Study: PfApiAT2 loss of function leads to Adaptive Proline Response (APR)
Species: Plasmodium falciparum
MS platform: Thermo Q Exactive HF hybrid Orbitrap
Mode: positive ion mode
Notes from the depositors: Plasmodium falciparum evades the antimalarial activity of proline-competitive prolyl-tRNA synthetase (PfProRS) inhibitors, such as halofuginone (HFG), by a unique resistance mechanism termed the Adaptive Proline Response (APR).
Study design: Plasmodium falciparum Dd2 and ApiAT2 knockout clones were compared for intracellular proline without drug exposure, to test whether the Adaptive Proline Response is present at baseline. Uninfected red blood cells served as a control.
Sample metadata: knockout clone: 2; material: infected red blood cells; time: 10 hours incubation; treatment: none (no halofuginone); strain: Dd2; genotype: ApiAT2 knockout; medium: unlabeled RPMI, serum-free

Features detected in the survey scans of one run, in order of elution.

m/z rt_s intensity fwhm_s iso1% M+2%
107.070 125 4.0e5 16 - -
682.560 125 3.9e5 3 - -
229.143 125 3.6e5 3 - -
538.519 125 3.1e5 2 - -
395.366 125 2.8e5 2 - -
623.502 125 2.6e5 2 - -
130.159 125 1.8e6 2 - -
603.534 125 1.5e6 3 48 -
207.159 125 8.2e5 5 - -
170.117 125 4.0e5 5 - -
217.199 125 3.4e5 3 - -
186.212 125 3.2e5 2 - -
160.023 125 3.3e5 9 - -
215.089 125 2.5e5 3 - -
166.097 125 2.9e5 19 - -
140.070 125 2.4e5 8 - -
313.273 126 1.7e6 3 21 -
230.140 126 1.3e6 13 15 -
610.539 126 8.1e5 2 33 -
577.518 126 7.7e5 4 39 -
634.539 126 7.1e5 2 40 -
520.508 126 4.1e5 3 38 -
80.948 126 3.1e5 2 - -
605.549 126 2.9e5 3 52 -
658.539 126 2.9e5 3 64 -
638.571 126 2.0e6 3 42 -
130.159 126 2.0e6 3 8 -
612.555 126 1.9e6 3 38 8
636.555 126 1.2e6 2 44 -
284.331 126 1.1e6 8 19 -
74.096 126 1.1e6 3 - -
640.586 126 9.4e5 3 49 12
341.304 126 8.4e5 3 - -
660.555 126 7.3e5 3 52 -
662.571 126 5.0e5 2 43 25
760.583 126 4.7e5 2 57 -
337.273 126 4.1e5 4 26 -
462.349 126 3.8e5 4 - -
186.213 126 3.5e5 3 - -
550.628 126 3.2e5 6 - -
214.079 126 3.1e5 18 - -
637.303 126 3.0e5 2 28 -
83.060 126 2.9e5 8 - -
186.228 126 2.8e5 4 - -
632.524 126 2.7e5 1 43 -
104.107 126 2.5e5 3 - -
728.168 126 2.5e5 3 47 -
165.087 126 2.5e5 9 - -
214.100 126 2.9e5 15 - -
147.076 126 2.5e5 13 - -
186.230 127 3.4e5 7 - -
214.081 127 2.7e5 16 - -
208.060 128 2.9e5 18 - -
146.081 128 2.8e5 18 - -
334.293 128 3.5e5 8 - -
130.159 129 1.5e6 2 - -
227.033 129 2.6e5 10 - -
80.948 129 4.1e5 9 - -
187.218 130 2.4e5 2 - -
130.159 130 1.6e6 4 - -
211.063 131 3.4e5 5 - -
187.218 131 2.4e5 3 - -
444.056 131 2.4e5 10 - -
340.046 131 2.9e5 9 - -
118.065 135 6.0e5 5 - -
74.096 135 2.2e6 39 - -
102.128 135 3.7e5 16 - -
118.065 139 5.5e5 1 - -
144.982 141 3.1e5 2 - -
504.323 142 2.5e6 5 30 6
487.297 142 1.0e6 5 35 6
272.221 142 3.0e5 12 - -
532.355 143 8.2e5 5 33 8
336.325 144 3.2e5 6 - -
158.154 144 4.3e5 9 11 -
256.227 145 9.5e5 5 16 -
315.133 145 8.0e5 6 - -
244.081 145 5.1e5 8 15 -
444.331 146 4.3e5 3 30 -
254.211 146 3.3e5 3 19 -
331.128 146 3.2e5 5 24 -
273.253 146 5.7e5 3 20 -
391.149 146 3.8e5 5 21 -
232.190 146 2.7e5 3 - -
141.091 146 2.6e5 37 - -
250.177 146 1.0e6 3 8 -
109.101 146 5.4e5 5 9 -
175.148 146 1.7e6 3 14 -
328.320 146 6.3e5 2 22 -
229.180 146 3.6e5 3 16 -
326.305 146 2.8e5 3 29 -
95.086 147 3.8e5 3 - -
377.170 147 3.1e5 5 33 -
215.164 147 3.0e5 3 - -
197.153 147 1.1e6 3 13 -
179.143 147 9.0e5 3 13 -
161.132 147 5.3e5 3 14 -
300.289 147 4.8e5 2 20 -
407.180 147 2.5e5 4 - -
236.162 147 2.5e5 2 - -
438.378 147 3.2e5 5 26 -
200.164 148 1.4e6 3 12 -
207.159 148 1.1e6 5 12 15
118.065 148 6.6e5 10 - -
224.091 148 3.0e5 4 - -
183.138 148 2.5e5 3 - -
333.144 148 1.2e6 10 - -
212.164 149 7.2e5 4 - -
424.362 149 3.0e5 8 25 -
334.147 149 2.5e5 10 - -
186.149 150 4.4e5 7 - -
198.149 151 4.2e5 6 13 -
242.211 151 5.4e5 7 16 -
212.092 152 5.4e5 11 - -
102.091 153 3.4e5 10 - -
172.133 154 1.5e6 10 - -
155.106 154 6.6e5 14 13 -
118.065 154 5.8e5 5 - -
265.003 157 9.8e5 50 - -
130.159 157 7.7e5 26 - -
397.382 157 5.7e5 10 37 -
488.358 157 3.8e5 13 - -
361.139 159 9.9e5 20 - -
200.092 159 4.4e5 23 - -
258.097 159 4.3e5 17 - -
216.195 159 2.3e6 10 13 -
118.065 159 5.9e5 10 - -
570.170 161 4.0e5 9 43 -
170.117 164 5.8e5 14 13 -
167.083 164 8.2e5 11 - -
199.060 165 3.6e5 16 12 -
130.159 165 7.4e5 5 - -
251.185 165 7.8e5 17 - -
188.228 165 2.6e5 29 - -
631.194 166 5.0e5 10 - -
683.194 166 4.5e5 9 - -
630.191 167 1.2e6 9 - -
130.159 168 8.4e5 1 - -
186.213 168 2.4e5 7 - -
130.159 169 8.7e5 1 - -
309.227 169 5.3e5 17 20 -
193.143 170 3.1e5 16 - -
357.058 170 3.0e5 10 - -
130.159 172 8.1e5 1 - -
127.050 173 1.0e6 7 7 -
108.081 173 1.0e6 21 - -
118.065 173 6.5e5 28 - -
186.230 173 2.4e5 23 - -
130.159 173 7.9e5 4 - -
113.035 173 6.2e5 11 - -
267.097 174 1.1e6 4 13 -
192.051 174 1.1e6 5 8 -
120.045 174 8.0e5 4 9 -
185.115 174 2.4e5 2 - -
74.096 175 9.8e5 2 - -
666.131 175 4.7e5 2 - -
632.170 175 1.8e6 26 43 11
697.209 175 1.5e6 4 - -
74.352 175 1.0e6 1 - -
74.351 175 4.0e5 1 - -
675.136 175 3.9e5 4 - -
676.131 175 3.0e5 4 - -
686.176 175 2.4e5 4 - -
698.213 176 6.6e5 3 - -
699.207 176 5.1e5 4 43 -
74.463 177 4.6e5 2 - -
72.460 177 4.1e5 2 - -
74.352 179 1.5e6 4 - -
616.135 179 6.6e5 13 33 -
72.460 179 4.1e5 3 - -
74.096 179 4.9e5 1 - -
690.106 180 3.1e5 1 - -
74.352 181 1.5e6 2 - -
74.096 181 4.1e5 2 - -
532.384 182 3.1e5 22 - -
667.183 182 1.9e6 22 - -
616.156 182 1.2e6 16 - -
673.181 182 9.6e5 23 - -
616.123 182 6.1e5 19 41 -
656.156 182 2.9e5 22 - -
650.157 183 6.1e5 22 - -
648.166 183 2.4e5 19 - -
74.352 184 1.6e6 5 - -
74.463 184 5.4e5 2 - -
657.202 184 4.7e5 19 52 10
74.574 184 4.0e5 16 - -
74.096 184 4.0e5 3 - -
72.460 184 4.0e5 5 - -
123.081 184 3.0e5 7 - -
617.158 185 3.5e5 7 - -
655.153 186 1.4e6 24 - -
74.463 186 5.7e5 3 - -
665.167 186 3.5e5 15 36 -
700.136 186 2.5e5 17 - -
668.187 187 7.9e5 23 - -
74.352 187 1.5e6 3 - -
684.140 188 2.7e5 18 - -
108.081 188 5.2e5 6 - -
74.096 188 4.4e5 2 - -
72.460 189 3.6e5 1 - -
74.463 189 4.7e5 1 - -
74.096 189 5.0e5 2 - -
74.352 190 1.5e6 6 - -
669.156 190 8.7e5 17 - -
74.463 190 5.3e5 2 - -
72.460 190 4.2e5 2 - -
611.248 190 3.2e5 16 35 -
72.460 191 3.7e5 2 - -
130.159 192 5.3e5 7 - -
670.149 192 3.0e5 17 - -
74.096 192 5.9e5 3 - -
74.096 193 8.3e5 1 - -
668.146 193 1.2e6 26 - -
74.574 193 3.6e5 6 - -
130.159 194 6.3e5 2 - -
699.206 194 4.8e5 14 - -
104.107 194 2.4e5 1 - -
685.173 194 6.6e5 15 41 39
616.228 194 4.5e5 24 39 -
616.217 194 3.9e5 7 - -
130.159 194 6.2e5 1 - -
74.574 195 2.6e5 3 - -
74.463 195 3.7e5 2 - -
118.065 196 6.0e5 15 - -
676.131 196 3.7e5 9 41 -
686.113 196 3.2e5 12 - -
113.035 197 8.2e5 3 - -
666.130 197 5.8e5 14 - -
651.143 197 2.2e6 28 - -
667.139 197 1.1e6 16 - -
674.133 197 1.0e6 10 - -
355.063 197 7.8e5 28 - -
703.139 197 5.4e5 11 43 67
192.051 197 4.9e5 18 - -
631.161 197 3.9e5 13 - -
123.081 197 3.0e5 8 - -
108.081 197 1.2e6 9 - -
669.134 198 2.9e5 13 - -
670.144 198 2.8e5 5 - -
130.159 198 7.7e5 4 - -
650.135 199 7.1e5 13 - -
186.213 199 2.5e5 6 - -
108.081 200 1.1e6 1 - -
113.035 201 1.3e6 2 - -
220.118 201 5.3e5 14 12 -
113.035 202 1.4e6 2 - -
108.081 202 1.4e6 3 - -
348.126 202 3.0e5 11 - -
125.090 203 3.7e5 41 - -
113.035 203 1.2e6 3 6 -
347.123 204 1.5e6 11 - -
212.164 204 4.8e5 25 18 -
152.070 204 4.7e5 10 - -
114.092 205 5.4e5 3 - -
186.213 205 3.0e5 7 - -
74.096 206 1.0e6 12 - -
339.288 206 2.8e5 2 - -
638.571 206 2.8e5 2 - -
612.555 206 2.4e5 2 - -
144.065 208 3.6e5 5 - -
130.159 208 1.2e6 10 - -
108.081 208 1.6e6 7 - -
250.987 209 1.9e6 61 - -
74.096 209 1.1e6 3 - -
118.065 209 6.4e5 2 - -
170.081 209 4.9e5 16 - -
186.214 209 3.8e5 11 - -
152.070 209 4.8e5 7 - -
144.065 209 4.6e5 1 - -
123.081 209 3.3e5 12 - -
186.230 209 3.5e5 15 - -
114.092 210 1.8e6 5 - -
144.065 210 4.9e5 1 - -
130.159 212 1.2e6 4 - -
208.064 212 9.1e5 14 - -
123.081 212 4.0e5 45 - -
520.508 212 2.6e5 2 - -
638.571 212 2.5e5 2 - -
339.288 212 3.6e5 3 - -
760.583 212 2.5e5 2 - -
108.081 213 1.6e6 4 - -
186.214 213 4.1e5 8 - -
80.049 213 3.8e5 2 - -
144.065 213 4.8e5 9 - -
669.150 213 2.5e5 13 - -
114.092 214 1.9e6 6 - -
74.096 214 1.1e6 5 - -
186.214 214 4.3e5 4 - -
685.173 214 7.2e5 15 - -
687.170 214 2.6e5 15 - -
686.176 215 2.9e5 15 - -
108.081 216 1.8e6 5 - -
339.288 217 6.6e5 1 23 -
338.341 217 6.4e5 3 21 -
638.571 217 5.0e5 1 41 -
186.213 217 4.6e5 5 - -
612.555 217 4.1e5 1 44 -
313.273 217 3.7e5 1 - -
636.555 217 3.0e5 1 28 -
640.586 217 2.9e5 1 - -
187.218 218 2.4e5 3 - -
108.081 218 1.7e6 1 - -
187.218 219 2.5e5 5 - -
74.096 219 1.1e6 7 - -
118.065 219 6.9e5 2 - -
186.230 219 4.2e5 11 - -
138.055 219 3.6e5 19 - -
576.410 220 3.5e5 17 - -
130.159 220 1.7e6 10 - -
81.053 220 5.9e5 2 - -
274.176 220 5.4e5 22 - -
186.213 220 5.2e5 7 - -
124.087 221 2.5e6 4 - -
334.330 221 2.5e5 21 - -
338.341 221 7.5e5 2 25 -
339.288 221 3.7e5 2 14 -
638.571 221 3.1e5 1 33 -
612.555 222 3.0e5 2 35 -
108.081 223 2.3e6 3 - -
130.159 223 1.9e6 3 - -
265.003 223 7.5e5 54 - -
81.053 223 8.0e5 5 - -
118.065 224 5.9e5 1 - -
108.081 225 1.9e6 3 - -
187.218 225 2.5e5 4 - -
74.096 226 1.1e6 3 - -
186.215 226 6.7e5 6 - -
125.090 226 3.2e5 46 - -
214.081 226 2.6e5 29 - -
731.179 227 1.8e6 12 - -
733.177 227 6.2e5 11 44 -
714.152 227 4.2e5 12 - -
74.096 228 1.0e6 3 - -
732.182 228 7.2e5 13 - -
347.123 228 4.7e5 18 - -
680.181 228 3.5e5 11 - -
130.159 229 2.2e6 2 - -
187.218 229 3.0e5 3 - -
124.039 229 7.0e5 9 - -
186.215 229 6.7e5 3 - -
100.076 229 3.0e5 39 - -
214.081 229 2.7e5 1 - -
108.081 231 2.2e6 5 - -
170.081 231 9.9e5 13 13 -
107.070 231 2.5e5 51 - -
214.081 231 2.9e5 2 - -
74.096 231 1.2e6 2 - -
186.213 231 8.2e5 9 - -
186.213 231 6.5e5 15 - -
187.218 231 2.9e5 2 - -
108.081 232 2.1e6 2 - -
187.218 233 3.4e5 3 - -
108.081 233 2.1e6 2 - -
89.060 233 2.4e5 3 - -
80.049 234 1.6e6 5 - -
74.096 234 1.0e6 2 - -
151.096 237 1.6e6 14 - -
74.096 237 1.0e6 2 - -
194.067 237 9.0e5 15 - -
114.092 237 3.0e5 4 - -
108.081 237 2.5e6 4 - -
230.088 237 3.2e5 17 - -
74.096 238 9.4e5 2 - -
187.218 238 3.4e5 4 - -
89.060 238 3.2e5 14 - -
74.096 239 1.1e6 3 - -
131.162 239 3.2e5 15 - -
107.070 239 2.6e5 4 - -
108.081 239 2.5e6 2 8 -
80.948 239 3.6e5 38 - -
118.065 239 7.0e5 17 - -
717.199 240 1.8e6 8 - -
186.213 240 7.6e5 3 - -
662.202 240 3.6e5 7 - -
214.079 240 3.0e5 9 - -
720.200 240 2.5e5 7 33 -
620.435 240 3.7e5 7 41 -
718.203 241 7.7e5 8 - -
700.172 241 7.0e5 8 - -
108.081 242 2.6e6 3 - -
719.198 242 6.1e5 7 - -
666.203 242 5.4e5 7 - -
187.218 242 3.8e5 7 - -
699.164 242 3.4e5 8 - -
614.180 242 2.8e5 2 - -
669.179 243 1.2e6 2 35 24
652.152 243 5.1e5 2 - -
80.948 243 4.0e5 9 - -
206.138 243 4.3e5 17 - -
338.341 243 3.4e5 5 29 -
108.081 243 2.5e6 2 - -
619.158 243 3.9e5 7 - -
617.179 244 1.6e6 3 19 -
651.144 244 4.0e5 3 - -
186.213 244 8.5e5 8 - -
618.154 245 8.7e5 9 - -
121.040 245 1.6e6 3 - -
187.218 246 3.6e5 4 - -
654.130 246 5.3e5 9 43 -
121.040 246 1.9e6 1 - -
